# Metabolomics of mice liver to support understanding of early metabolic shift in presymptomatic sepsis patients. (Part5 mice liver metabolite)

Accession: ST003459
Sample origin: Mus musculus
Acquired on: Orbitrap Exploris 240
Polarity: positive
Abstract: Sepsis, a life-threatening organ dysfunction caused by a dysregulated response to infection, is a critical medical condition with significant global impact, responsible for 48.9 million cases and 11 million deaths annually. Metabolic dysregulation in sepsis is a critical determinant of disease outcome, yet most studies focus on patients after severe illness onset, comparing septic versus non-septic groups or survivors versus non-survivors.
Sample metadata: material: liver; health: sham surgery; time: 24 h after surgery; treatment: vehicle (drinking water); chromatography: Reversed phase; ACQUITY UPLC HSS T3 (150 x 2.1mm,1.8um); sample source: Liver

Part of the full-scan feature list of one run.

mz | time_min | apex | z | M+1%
372.259 | 6.89 | 1.7e5 | - | -
617.329 | 6.89 | 1.6e5 | - | -
364.223 | 6.89 | 1.5e5 | - | -
650.356 | 6.89 | 1.5e5 | - | -
287.148 | 6.89 | 1.0e5 | - | -
756.895 | 6.90 | 8.7e5 | 2 | 129
359.229 | 6.90 | 8.2e5 | - | -
718.722 | 6.90 | 7.2e5 | 3 | 119
443.287 | 6.90 | 5.8e5 | - | -
708.714 | 6.90 | 4.3e5 | 3 | 92
95.085 | 6.90 | 4.1e5 | - | -
140.107 | 6.90 | 4.1e5 | - | -
781.098 | 6.90 | 4.0e5 | - | -
594.806 | 6.90 | 4.0e5 | - | -
703.392 | 6.90 | 3.9e5 | - | -
873.987 | 6.90 | 3.0e5 | - | -
741.907 | 6.90 | 2.9e5 | - | -
781.436 | 6.90 | 2.8e5 | - | -
762.942 | 6.90 | 2.6e5 | 2 | 98
878.479 | 6.90 | 2.4e5 | 2 | 79
373.245 | 6.90 | 2.0e5 | - | -
784.877 | 6.90 | 1.9e5 | - | -
761.418 | 6.90 | 1.9e5 | - | -
805.058 | 6.90 | 1.7e5 | - | -
456.718 | 6.91 | 4.5e5 | 2 | 55
696.870 | 6.91 | 3.3e5 | 2 | 59
241.068 | 6.91 | 2.8e5 | - | -
764.633 | 6.91 | 2.6e5 | - | -
756.399 | 6.91 | 2.4e5 | - | -
116.986 | 6.91 | 1.4e5 | - | -
878.607 | 6.91 | 1.3e5 | - | -
113.096 | 6.91 | 9.8e4 | - | -
313.155 | 6.92 | 9.5e5 | - | -
309.181 | 6.92 | 7.2e5 | - | -
173.081 | 6.92 | 6.5e5 | - | -
696.438 | 6.92 | 4.5e5 | - | -
556.758 | 6.92 | 4.1e5 | - | -
456.282 | 6.92 | 3.8e5 | - | -
357.236 | 6.92 | 3.1e5 | - | -
348.723 | 6.92 | 2.9e5 | - | -
636.693 | 6.92 | 2.4e5 | 3 | 81
331.163 | 6.92 | 2.1e5 | - | -
128.107 | 6.92 | 1.8e5 | - | -
237.170 | 6.92 | 1.2e5 | - | -
764.557 | 6.92 | 1.2e5 | - | -
199.096 | 6.92 | 1.0e5 | - | -
502.786 | 6.93 | 1.0e6 | - | -
318.181 | 6.93 | 7.6e5 | - | -
146.118 | 6.93 | 7.4e5 | - | -
784.754 | 6.93 | 6.7e5 | 3 | 148
863.763 | 6.93 | 4.6e5 | - | -
402.266 | 6.93 | 1.8e5 | - | -
213.160 | 6.93 | 1.4e5 | - | -
374.229 | 6.93 | 1.2e5 | - | -
530.301 | 6.94 | 1.0e6 | - | -
537.294 | 6.94 | 6.1e5 | 2 | 73
689.711 | 6.94 | 5.9e5 | 3 | 107
733.085 | 6.94 | 5.9e5 | 3 | 142
640.292 | 6.94 | 4.6e5 | - | -
831.794 | 6.94 | 4.4e5 | - | -
665.379 | 6.94 | 3.6e5 | 3 | 79
298.163 | 6.94 | 3.3e5 | - | -
832.127 | 6.94 | 3.0e5 | - | -
812.425 | 6.94 | 2.8e5 | - | -
498.804 | 6.94 | 2.8e5 | 2 | 79
864.433 | 6.94 | 2.2e5 | - | -
812.756 | 6.94 | 1.9e5 | 3 | 85
408.252 | 6.94 | 1.8e5 | - | -
87.044 | 6.94 | 1.7e5 | - | -
111.080 | 6.94 | 1.1e5 | - | -
83.060 | 6.94 | 9.5e4 | - | -
750.400 | 6.94 | 9.3e4 | - | -
208.133 | 6.94 | 7.7e4 | - | -
539.645 | 6.96 | 7.4e5 | 3 | 117
540.213 | 6.96 | 7.0e5 | - | -
379.249 | 6.96 | 6.5e5 | - | -
770.927 | 6.96 | 6.2e5 | - | -
808.964 | 6.96 | 4.9e5 | 2 | 120
294.179 | 6.96 | 4.4e5 | - | -
227.175 | 6.96 | 4.3e5 | - | -
593.682 | 6.96 | 4.2e5 | - | -
530.830 | 6.96 | 3.8e5 | - | -
360.213 | 6.96 | 3.7e5 | - | -
714.362 | 6.96 | 2.5e5 | - | -
199.180 | 6.96 | 2.5e5 | - | -
371.239 | 6.96 | 1.3e5 | - | -
196.170 | 6.96 | 1.1e5 | - | -
798.416 | 6.97 | 3.8e5 | - | -
453.344 | 6.97 | 3.8e5 | - | -
115.075 | 6.97 | 2.9e5 | - | -
768.954 | 6.97 | 2.0e5 | - | -
673.177 | 6.97 | 1.8e5 | - | -
798.918 | 6.97 | 1.7e5 | - | -
301.152 | 6.98 | 7.7e5 | - | -
933.464 | 6.98 | 6.7e5 | - | -
933.287 | 6.98 | 4.4e5 | - | -
933.583 | 6.98 | 4.3e5 | 1 | 53
933.523 | 6.98 | 3.8e5 | 1 | 39
933.230 | 6.98 | 3.8e5 | - | -
798.666 | 6.98 | 3.5e5 | - | -
933.645 | 6.98 | 3.4e5 | - | -
180.102 | 6.98 | 3.3e5 | - | -
933.701 | 6.98 | 2.8e5 | - | -
752.631 | 6.98 | 2.5e5 | 3 | 108
771.157 | 6.98 | 1.9e5 | - | -
934.757 | 6.98 | 1.7e5 | - | -
828.349 | 6.98 | 1.5e5 | - | -
784.494 | 6.98 | 1.1e5 | - | -
401.262 | 6.99 | 6.4e5 | 2 | 43
933.348 | 6.99 | 5.3e5 | - | -
933.406 | 6.99 | 4.5e5 | - | -
435.240 | 6.99 | 4.4e5 | - | -
197.117 | 6.99 | 3.1e5 | - | -
752.855 | 6.99 | 2.8e5 | - | -
632.334 | 6.99 | 2.5e5 | - | -
215.128 | 6.99 | 2.0e5 | - | -
842.442 | 6.99 | 2.0e5 | 3 | 106
752.743 | 6.99 | 2.0e5 | - | -
933.169 | 6.99 | 2.0e5 | - | -
639.846 | 6.99 | 1.5e5 | - | -
308.900 | 6.99 | 1.1e5 | - | -
172.152 | 6.99 | 8.7e4 | - | -
901.838 | 7.00 | 9.9e5 | - | -
709.088 | 7.00 | 7.1e5 | - | -
708.732 | 7.00 | 5.9e5 | 2 | 49
831.262 | 7.00 | 3.3e5 | - | -
724.423 | 7.00 | 3.0e5 | - | -
632.082 | 7.00 | 3.0e5 | 2 | 79
771.084 | 7.00 | 2.7e5 | - | -
831.513 | 7.00 | 2.6e5 | - | -
767.549 | 7.00 | 2.6e5 | - | -
767.626 | 7.00 | 2.4e5 | - | -
237.110 | 7.00 | 2.4e5 | - | -
666.044 | 7.00 | 2.3e5 | 3 | 90
831.596 | 7.00 | 2.2e5 | - | -
770.860 | 7.00 | 2.1e5 | - | -
366.237 | 7.00 | 1.7e5 | - | -
281.196 | 7.00 | 1.4e5 | - | -
415.292 | 7.00 | 1.1e5 | - | -
215.093 | 7.00 | 9.1e4 | - | -
708.946 | 7.01 | 1.0e6 | - | -
709.017 | 7.01 | 9.6e5 | - | -
826.604 | 7.01 | 8.9e5 | - | -
902.202 | 7.01 | 8.7e5 | - | -
901.748 | 7.01 | 8.5e5 | - | -
763.094 | 7.01 | 8.2e5 | - | -
827.269 | 7.01 | 8.0e5 | - | -
708.803 | 7.01 | 7.6e5 | - | -
763.710 | 7.01 | 7.1e5 | - | -
299.110 | 7.01 | 6.8e5 | - | -
318.181 | 7.01 | 6.2e5 | - | -
902.292 | 7.01 | 5.7e5 | - | -
765.093 | 7.01 | 5.3e5 | - | -
763.788 | 7.01 | 5.0e5 | - | -
767.473 | 7.01 | 4.3e5 | - | -
902.384 | 7.01 | 4.3e5 | - | -
344.255 | 7.01 | 4.1e5 | - | -
623.844 | 7.01 | 4.0e5 | - | -
709.160 | 7.01 | 3.6e5 | - | -
767.394 | 7.01 | 3.4e5 | - | -
828.599 | 7.01 | 3.4e5 | - | -
902.473 | 7.01 | 3.3e5 | - | -
197.078 | 7.01 | 3.3e5 | - | -
767.320 | 7.01 | 3.3e5 | - | -
831.344 | 7.01 | 3.0e5 | - | -
765.018 | 7.01 | 2.9e5 | - | -
828.515 | 7.01 | 2.8e5 | 3 | 119
831.426 | 7.01 | 2.8e5 | - | -
828.431 | 7.01 | 2.5e5 | 3 | 113
764.865 | 7.01 | 2.4e5 | - | -
903.839 | 7.01 | 2.0e5 | - | -
766.632 | 7.01 | 1.8e5 | - | -
901.565 | 7.01 | 1.7e5 | - | -
828.932 | 7.01 | 1.5e5 | - | -
904.201 | 7.01 | 1.4e5 | - | -
127.112 | 7.01 | 1.2e5 | - | -
130.963 | 7.01 | 9.4e4 | - | -
423.276 | 7.02 | 7.2e5 | 2 | 49
227.212 | 7.02 | 6.0e5 | - | -
891.343 | 7.02 | 4.5e5 | - | -
570.847 | 7.02 | 4.2e5 | - | -
113.060 | 7.02 | 3.5e5 | - | -
783.685 | 7.02 | 3.4e5 | 2 | 57
783.938 | 7.02 | 3.2e5 | - | -
627.150 | 7.02 | 2.8e5 | - | -
195.099 | 7.02 | 2.5e5 | - | -
753.409 | 7.02 | 2.1e5 | - | -
906.736 | 7.02 | 1.9e5 | - | -
317.125 | 7.02 | 1.4e5 | - | -
157.086 | 7.02 | 1.3e5 | - | -
205.988 | 7.02 | 9.4e4 | - | -
146.081 | 7.02 | 7.8e4 | - | -
780.053 | 7.03 | 4.9e5 | - | -
762.414 | 7.03 | 4.5e5 | 3 | 159
891.486 | 7.03 | 4.0e5 | - | -
780.301 | 7.03 | 3.9e5 | - | -
780.176 | 7.03 | 3.7e5 | - | -
780.427 | 7.03 | 3.4e5 | - | -
621.853 | 7.03 | 2.8e5 | - | -
675.382 | 7.03 | 2.6e5 | 3 | 112
